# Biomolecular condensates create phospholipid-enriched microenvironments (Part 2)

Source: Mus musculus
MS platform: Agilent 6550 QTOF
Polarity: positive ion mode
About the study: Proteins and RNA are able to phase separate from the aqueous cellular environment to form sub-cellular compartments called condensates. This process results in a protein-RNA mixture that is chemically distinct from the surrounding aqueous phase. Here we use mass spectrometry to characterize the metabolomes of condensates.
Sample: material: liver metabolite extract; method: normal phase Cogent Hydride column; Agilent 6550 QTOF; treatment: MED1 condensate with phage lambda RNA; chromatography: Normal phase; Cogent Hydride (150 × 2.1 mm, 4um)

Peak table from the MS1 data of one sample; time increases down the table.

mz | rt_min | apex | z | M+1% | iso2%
401.3 | 1.14 | 9.8e3 | - | - | -
199.1 | 1.16 | 2.5e4 | - | - | -
482.5 | 1.16 | 1.2e4 | - | - | -
363.3 | 1.16 | 9.8e3 | - | - | -
368.4 | 1.16 | 9.0e3 | - | - | -
244.2 | 1.17 | 3.2e4 | - | - | -
274.2 | 1.17 | 3.0e4 | - | - | -
295.2 | 1.17 | 2.4e4 | - | - | -
309.3 | 1.17 | 1.8e4 | - | - | -
453.4 | 1.17 | 1.8e4 | 1 | 42 | -
123.1 | 1.17 | 1.6e4 | - | - | -
323.3 | 1.17 | 1.6e4 | - | - | -
207.2 | 1.17 | 1.4e4 | - | - | -
320.2 | 1.17 | 1.4e4 | - | - | -
356.3 | 1.17 | 1.2e4 | - | - | -
163.1 | 1.17 | 1.2e4 | - | - | -
127.1 | 1.17 | 1.1e4 | - | - | -
389.3 | 1.17 | 1.1e4 | - | - | -
93.1 | 1.17 | 9.1e3 | - | - | -
339.3 | 1.19 | 3.2e4 | 1 | 38 | -
215.1 | 1.19 | 3.2e4 | - | - | -
288.2 | 1.19 | 3.1e4 | - | - | -
202.1 | 1.19 | 2.6e4 | - | - | -
165.1 | 1.19 | 1.8e4 | - | - | -
171.1 | 1.19 | 1.6e4 | - | - | -
141.1 | 1.19 | 1.5e4 | - | - | -
169.1 | 1.19 | 1.4e4 | - | - | -
440.4 | 1.19 | 1.3e4 | - | - | -
496.4 | 1.19 | 1.2e4 | - | - | -
149.1 | 1.19 | 1.1e4 | - | - | -
157.1 | 1.19 | 1.1e4 | - | - | -
186.1 | 1.19 | 1.0e4 | - | - | -
387.3 | 1.19 | 1.0e4 | - | - | -
469.4 | 1.19 | 9.6e3 | - | - | -
380.0 | 1.19 | 8.6e3 | - | - | -
432.3 | 1.19 | 8.3e3 | - | - | -
239.2 | 1.21 | 3.4e4 | - | - | -
253.2 | 1.21 | 3.4e4 | 1 | 28 | -
225.2 | 1.21 | 3.4e4 | - | - | -
216.2 | 1.21 | 3.2e4 | - | - | -
211.2 | 1.21 | 3.1e4 | - | - | -
237.2 | 1.21 | 3.1e4 | - | - | -
267.2 | 1.21 | 3.1e4 | - | - | -
397.4 | 1.21 | 3.0e4 | 1 | 34 | -
111.0 | 1.21 | 3.0e4 | - | - | -
273.2 | 1.21 | 3.0e4 | - | - | -
251.2 | 1.21 | 2.9e4 | - | - | -
169.1 | 1.21 | 2.9e4 | - | - | -
232.2 | 1.21 | 2.8e4 | - | - | -
185.1 | 1.21 | 2.8e4 | - | - | -
145.1 | 1.21 | 2.8e4 | - | - | -
384.3 | 1.21 | 2.8e4 | - | - | -
329.2 | 1.21 | 2.6e4 | - | - | -
256.2 | 1.21 | 2.4e4 | - | - | -
255.2 | 1.21 | 2.2e4 | - | - | -
265.2 | 1.21 | 1.9e4 | - | - | -
121.1 | 1.21 | 1.9e4 | - | - | -
272.2 | 1.21 | 1.8e4 | - | - | -
183.1 | 1.21 | 1.8e4 | - | - | -
334.2 | 1.21 | 1.5e4 | - | - | -
456.4 | 1.21 | 1.4e4 | - | - | -
481.5 | 1.21 | 1.3e4 | - | - | -
107.1 | 1.21 | 1.3e4 | - | - | -
231.2 | 1.21 | 1.3e4 | - | - | -
358.3 | 1.21 | 1.3e4 | - | - | -
437.4 | 1.21 | 1.2e4 | - | - | -
153.1 | 1.21 | 1.2e4 | - | - | -
321.3 | 1.21 | 1.1e4 | - | - | -
109.1 | 1.21 | 1.1e4 | - | - | -
418.3 | 1.21 | 9.9e3 | - | - | -
193.2 | 1.21 | 9.7e3 | - | - | -
484.4 | 1.21 | 9.6e3 | - | - | -
385.3 | 1.22 | 3.1e4 | - | - | -
367.3 | 1.22 | 3.0e4 | - | - | -
267.2 | 1.22 | 2.7e4 | - | - | -
411.4 | 1.22 | 2.6e4 | 1 | 36 | -
399.3 | 1.22 | 2.5e4 | - | - | -
137.1 | 1.22 | 2.3e4 | - | - | -
153.1 | 1.22 | 2.3e4 | - | - | -
316.1 | 1.22 | 2.2e4 | - | - | -
395.4 | 1.22 | 2.2e4 | - | - | -
295.3 | 1.22 | 1.8e4 | - | - | -
467.4 | 1.22 | 1.8e4 | - | - | -
335.2 | 1.22 | 1.8e4 | - | - | -
337.3 | 1.22 | 1.7e4 | - | - | -
362.3 | 1.22 | 1.6e4 | - | - | -
383.0 | 1.22 | 1.5e4 | - | - | -
218.1 | 1.22 | 1.5e4 | - | - | -
260.2 | 1.22 | 1.4e4 | - | - | -
288.2 | 1.22 | 1.4e4 | - | - | -
359.3 | 1.22 | 1.2e4 | - | - | -
235.2 | 1.22 | 1.2e4 | - | - | -
91.1 | 1.22 | 1.2e4 | - | - | -
517.3 | 1.22 | 1.2e4 | - | - | -
177.1 | 1.22 | 1.2e4 | - | - | -
188.1 | 1.22 | 1.1e4 | - | - | -
384.4 | 1.22 | 1.0e4 | - | - | -
306.2 | 1.22 | 9.5e3 | - | - | -
167.1 | 1.22 | 9.0e3 | - | - | -
161.1 | 1.22 | 8.5e3 | - | - | -
498.4 | 1.22 | 8.1e3 | - | - | -
500.3 | 1.24 | 2.9e4 | 1 | 38 | -
482.3 | 1.24 | 2.9e4 | - | - | -
465.3 | 1.24 | 2.8e4 | - | - | -
413.4 | 1.24 | 2.1e4 | - | - | -
538.3 | 1.24 | 1.6e4 | - | - | -
451.5 | 1.24 | 1.2e4 | - | - | -
845.3 | 1.24 | 1.1e4 | - | - | -
711.3 | 1.27 | 3.3e4 | - | - | -
714.6 | 1.27 | 1.9e4 | - | - | -
773.6 | 1.27 | 1.8e4 | - | - | -
686.6 | 1.27 | 1.8e4 | - | - | -
918.4 | 1.27 | 1.4e4 | - | - | -
700.6 | 1.27 | 1.3e4 | - | - | -
923.3 | 1.29 | 3.4e4 | - | - | -
683.3 | 1.29 | 2.2e4 | - | - | -
219.2 | 1.29 | 1.3e4 | - | - | -
753.4 | 1.29 | 1.0e4 | - | - | -
31.5 | 1.31 | 2.2e4 | - | - | -
607.4 | 1.31 | 1.5e4 | - | - | -
1201.4 | 1.31 | 8.3e3 | - | - | -
586.4 | 1.32 | 2.1e4 | - | - | -
679.4 | 1.32 | 1.0e4 | - | - | -
1152.4 | 1.34 | 2.1e4 | 1 | 63 | -
569.4 | 1.34 | 1.8e4 | - | - | -
279.2 | 1.34 | 1.3e4 | - | - | -
695.4 | 1.34 | 1.3e4 | - | - | -
569.4 | 1.34 | 8.2e3 | - | - | -
459.3 | 1.34 | 8.2e3 | - | - | -
930.4 | 1.35 | 3.0e4 | 1 | 57 | -
427.3 | 1.35 | 2.1e4 | - | - | -
924.3 | 1.35 | 1.9e4 | - | - | -
409.4 | 1.35 | 1.8e4 | - | - | -
583.4 | 1.35 | 1.7e4 | - | - | -
423.4 | 1.35 | 1.6e4 | - | - | -
321.3 | 1.35 | 1.5e4 | - | - | -
428.4 | 1.35 | 1.5e4 | - | - | -
427.4 | 1.35 | 1.4e4 | - | - | -
604.5 | 1.35 | 1.3e4 | - | - | -
381.4 | 1.35 | 1.3e4 | - | - | -
363.3 | 1.35 | 1.2e4 | - | - | -
403.3 | 1.35 | 1.2e4 | - | - | -
916.4 | 1.35 | 8.7e3 | - | - | -
884.4 | 1.35 | 8.4e3 | - | - | -
91.1 | 1.37 | 3.4e4 | - | - | -
342.3 | 1.37 | 3.3e4 | - | - | -
370.3 | 1.37 | 3.2e4 | - | - | -
381.3 | 1.37 | 3.1e4 | - | - | -
195.1 | 1.37 | 2.9e4 | - | - | -
367.3 | 1.37 | 2.8e4 | - | - | -
263.2 | 1.37 | 2.5e4 | - | - | -
369.3 | 1.37 | 2.3e4 | - | - | -
314.2 | 1.37 | 2.2e4 | - | - | -
309.2 | 1.37 | 2.1e4 | - | - | -
385.3 | 1.37 | 1.6e4 | - | - | -
565.5 | 1.37 | 1.4e4 | - | - | -
358.3 | 1.37 | 1.4e4 | - | - | -
472.3 | 1.37 | 1.3e4 | - | - | -
442.4 | 1.37 | 1.2e4 | - | - | -
481.4 | 1.37 | 1.2e4 | - | - | -
437.4 | 1.37 | 1.1e4 | - | - | -
428.4 | 1.37 | 1.1e4 | - | - | -
465.4 | 1.37 | 1.1e4 | - | - | -
453.4 | 1.37 | 1.0e4 | - | - | -
279.2 | 1.39 | 3.1e4 | - | - | -
251.2 | 1.39 | 2.1e4 | - | - | -
309.3 | 1.39 | 2.1e4 | - | - | -
337.3 | 1.39 | 2.0e4 | - | - | -
221.1 | 1.39 | 2.0e4 | - | - | -
351.2 | 1.39 | 1.9e4 | - | - | -
411.4 | 1.39 | 1.8e4 | - | - | -
365.3 | 1.39 | 1.6e4 | - | - | -
456.4 | 1.39 | 1.4e4 | - | - | -
384.3 | 1.39 | 1.3e4 | - | - | -
333.1 | 1.39 | 1.1e4 | - | - | -
189.1 | 1.41 | 3.3e4 | - | - | -
523.3 | 1.41 | 3.2e4 | - | - | -
149.1 | 1.41 | 3.2e4 | - | - | -
171.1 | 1.41 | 2.3e4 | - | - | -
684.6 | 1.41 | 2.0e4 | 1 | 55 | -
123.1 | 1.46 | 2.4e4 | - | - | -
236.2 | 1.46 | 2.0e4 | - | - | -
323.3 | 1.46 | 1.7e4 | - | - | -
170.1 | 1.47 | 3.3e4 | - | - | -
312.3 | 1.47 | 2.8e4 | - | - | -
408.3 | 1.47 | 2.7e4 | - | - | -
1000.8 | 1.47 | 2.2e4 | 1 | 77 | -
147.1 | 1.47 | 2.0e4 | - | - | -
207.1 | 1.47 | 2.0e4 | - | - | -
93.1 | 1.47 | 1.5e4 | - | - | -
222.1 | 1.47 | 1.2e4 | - | - | -
410.3 | 1.49 | 3.2e4 | - | - | -
380.3 | 1.49 | 2.4e4 | - | - | -
511.2 | 1.49 | 2.1e4 | - | - | -
107.1 | 1.49 | 2.0e4 | - | - | -
723.7 | 1.49 | 1.9e4 | - | - | -
200.2 | 1.49 | 1.9e4 | - | - | -
428.4 | 1.49 | 1.6e4 | - | - | -
240.1 | 1.49 | 1.5e4 | - | - | -
251.2 | 1.49 | 1.5e4 | - | - | -
161.1 | 1.49 | 1.3e4 | - | - | -
266.2 | 1.50 | 3.4e4 | - | - | -
595.5 | 1.50 | 2.4e4 | - | - | -
351.3 | 1.50 | 2.3e4 | - | - | -
282.3 | 1.50 | 1.8e4 | - | - | -
279.2 | 1.50 | 1.7e4 | - | - | -
315.2 | 1.50 | 1.5e4 | - | - | -
648.6 | 1.50 | 1.5e4 | - | - | -
265.1 | 1.50 | 1.3e4 | - | - | -
283.2 | 1.52 | 3.2e4 | - | - | -
498.3 | 1.52 | 3.0e4 | - | - | -
335.3 | 1.52 | 2.9e4 | - | - | -
121.1 | 1.52 | 2.2e4 | - | - | -
398.3 | 1.52 | 1.8e4 | - | - | -
137.1 | 1.52 | 1.6e4 | - | - | -
518.3 | 1.52 | 1.5e4 | - | - | -
249.2 | 1.52 | 1.3e4 | - | - | -
278.2 | 1.52 | 1.2e4 | - | - | -
258.2 | 1.54 | 2.9e4 | - | - | -
326.3 | 1.54 | 2.5e4 | - | - | -
324.3 | 1.54 | 2.0e4 | - | - | -
328.3 | 1.54 | 2.0e4 | - | - | -
392.3 | 1.54 | 1.8e4 | - | - | -
135.1 | 1.54 | 1.5e4 | - | - | -
272.2 | 1.54 | 1.1e4 | - | - | -
308.3 | 1.55 | 2.6e4 | - | - | -
384.3 | 1.55 | 2.4e4 | - | - | -
422.4 | 1.55 | 2.3e4 | 1 | 38 | -
414.3 | 1.55 | 1.9e4 | - | - | -
322.3 | 1.55 | 1.6e4 | - | - | -
216.1 | 1.55 | 1.5e4 | - | - | -
119.1 | 1.55 | 1.5e4 | - | - | -
191.2 | 1.55 | 1.4e4 | - | - | -
442.4 | 1.55 | 1.3e4 | - | - | -
332.3 | 1.55 | 1.3e4 | - | - | -
277.2 | 1.55 | 1.1e4 | - | - | -
221.1 | 1.55 | 9.6e3 | - | - | -
365.3 | 1.55 | 9.2e3 | - | - | -
342.3 | 1.57 | 3.4e4 | - | - | -
382.3 | 1.57 | 3.1e4 | - | - | -
237.2 | 1.57 | 3.1e4 | - | - | -
137.1 | 1.57 | 2.8e4 | - | - | -
356.3 | 1.57 | 2.7e4 | - | - | -
357.3 | 1.57 | 2.5e4 | - | - | -
238.2 | 1.57 | 2.5e4 | - | - | -
301.2 | 1.57 | 2.4e4 | - | - | -
251.2 | 1.57 | 2.4e4 | - | - | -
121.1 | 1.57 | 2.4e4 | - | - | -
400.3 | 1.57 | 2.3e4 | 1 | 40 | -
290.2 | 1.57 | 2.3e4 | - | - | -
411.4 | 1.57 | 2.0e4 | - | - | -
267.2 | 1.57 | 1.9e4 | - | - | -
328.3 | 1.57 | 1.9e4 | - | - | -
316.2 | 1.57 | 1.9e4 | - | - | -
408.4 | 1.57 | 1.9e4 | - | - | -
301.2 | 1.57 | 1.8e4 | - | - | -
414.3 | 1.57 | 1.8e4 | - | - | -
155.1 | 1.57 | 1.8e4 | - | - | -
397.4 | 1.57 | 1.8e4 | - | - | -
409.4 | 1.57 | 1.7e4 | - | - | -
472.4 | 1.57 | 1.7e4 | - | - | -
318.2 | 1.57 | 1.7e4 | - | - | -
287.2 | 1.57 | 1.7e4 | - | - | -
288.2 | 1.57 | 1.6e4 | - | - | -
259.1 | 1.57 | 1.6e4 | - | - | -
426.4 | 1.57 | 1.6e4 | - | - | -
139.1 | 1.57 | 1.5e4 | - | - | -
403.2 | 1.57 | 1.5e4 | - | - | -
125.1 | 1.57 | 1.5e4 | - | - | -
721.6 | 1.57 | 1.5e4 | - | - | -
309.2 | 1.57 | 1.5e4 | - | - | -
343.2 | 1.57 | 1.4e4 | - | - | -
333.0 | 1.57 | 1.4e4 | - | - | -
318.2 | 1.57 | 1.4e4 | - | - | -
430.3 | 1.57 | 1.4e4 | - | - | -
165.1 | 1.57 | 1.4e4 | - | - | -
171.1 | 1.57 | 1.4e4 | - | - | -
185.1 | 1.57 | 1.4e4 | - | - | -
278.2 | 1.57 | 1.4e4 | - | - | -
392.3 | 1.57 | 1.4e4 | - | - | -
115.1 | 1.57 | 1.4e4 | - | - | -
323.3 | 1.57 | 1.3e4 | - | - | -
332.2 | 1.57 | 1.3e4 | - | - | -
305.3 | 1.57 | 1.3e4 | - | - | -
263.2 | 1.57 | 1.2e4 | - | - | -
304.2 | 1.57 | 1.2e4 | - | - | -
183.1 | 1.57 | 1.2e4 | - | - | -
442.4 | 1.57 | 1.2e4 | - | - | -
171.1 | 1.57 | 1.1e4 | - | - | -
292.2 | 1.57 | 1.1e4 | - | - | -
323.3 | 1.57 | 1.1e4 | - | - | -
177.1 | 1.57 | 1.1e4 | - | - | -
169.1 | 1.57 | 1.1e4 | - | - | -
329.2 | 1.57 | 1.1e4 | - | - | -
185.2 | 1.57 | 1.0e4 | - | - | -
127.1 | 1.57 | 9.9e3 | - | - | -
153.1 | 1.57 | 9.7e3 | - | - | -
113.1 | 1.57 | 9.7e3 | - | - | -
296.3 | 1.59 | 3.2e4 | - | - | -
328.3 | 1.59 | 2.9e4 | - | - | -
223.2 | 1.59 | 2.9e4 | - | - | -
167.1 | 1.59 | 2.7e4 | - | - | -
330.2 | 1.59 | 2.7e4 | - | - | -
315.2 | 1.59 | 2.5e4 | - | - | -
183.1 | 1.59 | 2.4e4 | - | - | -
270.2 | 1.59 | 2.4e4 | - | - | -
383.3 | 1.59 | 2.4e4 | - | - | -
357.3 | 1.59 | 2.3e4 | - | - | -
737.6 | 1.59 | 2.2e4 | - | - | -
383.3 | 1.59 | 2.1e4 | - | - | -
364.3 | 1.59 | 2.0e4 | - | - | -
508.5 | 1.59 | 2.0e4 | - | - | -
111.1 | 1.59 | 1.9e4 | - | - | -
279.2 | 1.59 | 1.9e4 | - | - | -
286.3 | 1.59 | 1.9e4 | - | - | -
141.1 | 1.59 | 1.8e4 | - | - | -
274.2 | 1.59 | 1.8e4 | - | - | -
329.2 | 1.59 | 1.6e4 | - | - | -
273.2 | 1.59 | 1.6e4 | - | - | -
232.2 | 1.59 | 1.6e4 | - | - | -
309.2 | 1.59 | 1.6e4 | - | - | -
399.3 | 1.59 | 1.6e4 | - | - | -
101.1 | 1.59 | 1.6e4 | - | - | -
427.4 | 1.59 | 1.6e4 | - | - | -
273.2 | 1.59 | 1.5e4 | - | - | -
268.2 | 1.59 | 1.5e4 | - | - | -
135.1 | 1.59 | 1.4e4 | - | - | -
295.3 | 1.59 | 1.4e4 | - | - | -
411.3 | 1.59 | 1.4e4 | - | - | -
426.4 | 1.59 | 1.4e4 | - | - | -
753.6 | 1.59 | 1.4e4 | - | - | -
235.2 | 1.59 | 1.4e4 | - | - | -
398.3 | 1.59 | 1.2e4 | - | - | -
260.2 | 1.59 | 1.2e4 | - | - | -
221.2 | 1.59 | 1.2e4 | - | - | -
309.3 | 1.59 | 1.2e4 | - | - | -
359.2 | 1.59 | 1.2e4 | - | - | -
453.4 | 1.59 | 1.1e4 | - | - | -
118.1 | 1.59 | 9.1e3 | - | - | -
792.6 | 1.59 | 9.0e3 | - | - | -
347.2 | 1.60 | 3.0e4 | - | - | -
380.3 | 1.60 | 2.8e4 | - | - | -
300.2 | 1.60 | 2.6e4 | - | - | -
169.1 | 1.60 | 2.5e4 | - | - | -
280.2 | 1.60 | 2.1e4 | - | - | -
381.4 | 1.60 | 1.4e4 | - | - | -
458.3 | 1.62 | 2.6e4 | - | - | -
276.2 | 1.62 | 2.4e4 | - | - | -
536.4 | 1.64 | 3.4e4 | - | - | -
281.2 | 1.64 | 3.2e4 | - | - | -
452.4 | 1.64 | 3.0e4 | - | - | -
347.2 | 1.64 | 2.9e4 | - | - | -
342.3 | 1.64 | 2.2e4 | - | - | -
419.2 | 1.64 | 2.1e4 | - | - | -
383.4 | 1.64 | 1.8e4 | - | - | -
418.0 | 1.64 | 1.2e4 | - | - | -
264.2 | 1.64 | 1.2e4 | - | - | -
240.2 | 1.65 | 2.9e4 | - | - | -
579.5 | 1.65 | 2.6e4 | - | - | -
419.1 | 1.65 | 2.1e4 | - | - | -
197.2 | 1.65 | 2.0e4 | - | - | -
139.1 | 1.65 | 1.7e4 | - | - | -
179.1 | 1.65 | 1.7e4 | - | - | -
427.4 | 1.65 | 1.3e4 | - | - | -
179.1 | 1.65 | 1.3e4 | - | - | -
399.3 | 1.65 | 1.2e4 | - | - | -
611.5 | 1.65 | 1.2e4 | - | - | -
344.3 | 1.65 | 1.1e4 | - | - | -
409.4 | 1.65 | 1.0e4 | - | - | -
638.3 | 1.65 | 8.9e3 | - | - | -
268.0 | 1.67 | 2.6e4 | - | - | -
423.4 | 1.67 | 2.0e4 | - | - | -
151.1 | 1.67 | 2.0e4 | - | - | -
316.2 | 1.67 | 1.4e4 | - | - | -
669.3 | 1.67 | 1.3e4 | - | - | -
697.4 | 1.67 | 8.2e3 | - | - | -
302.2 | 1.69 | 1.5e4 | - | - | -
217.1 | 1.69 | 1.5e4 | - | - | -
46.1 | 1.69 | 1.2e4 | - | - | -
528.4 | 1.70 | 2.4e4 | - | - | -
537.1 | 1.70 | 2.0e4 | - | - | -
331.3 | 1.70 | 1.8e4 | - | - | -
343.3 | 1.72 | 2.7e4 | - | - | -
628.5 | 1.72 | 2.6e4 | - | - | -
177.1 | 1.72 | 2.4e4 | - | - | -
473.3 | 1.77 | 1.6e4 | - | - | -
385.1 | 1.78 | 3.4e4 | - | - | -
243.2 | 1.80 | 2.8e4 | - | - | -
187.1 | 1.80 | 2.7e4 | - | - | -
225.2 | 1.80 | 1.5e4 | - | - | -
118.1 | 1.82 | 2.6e4 | - | - | -
129.1 | 1.82 | 1.9e4 | - | - | -
968.1 | 1.82 | 1.7e4 | - | - | -
142.1 | 1.83 | 2.2e4 | - | - | -
100.1 | 1.85 | 2.3e4 | - | - | -
644.5 | 1.87 | 2.7e4 | - | - | -
145.1 | 1.90 | 3.3e4 | - | - | -
86.1 | 1.90 | 2.5e4 | - | - | -
315.2 | 1.92 | 3.0e4 | - | - | -
329.3 | 1.92 | 2.7e4 | - | - | -
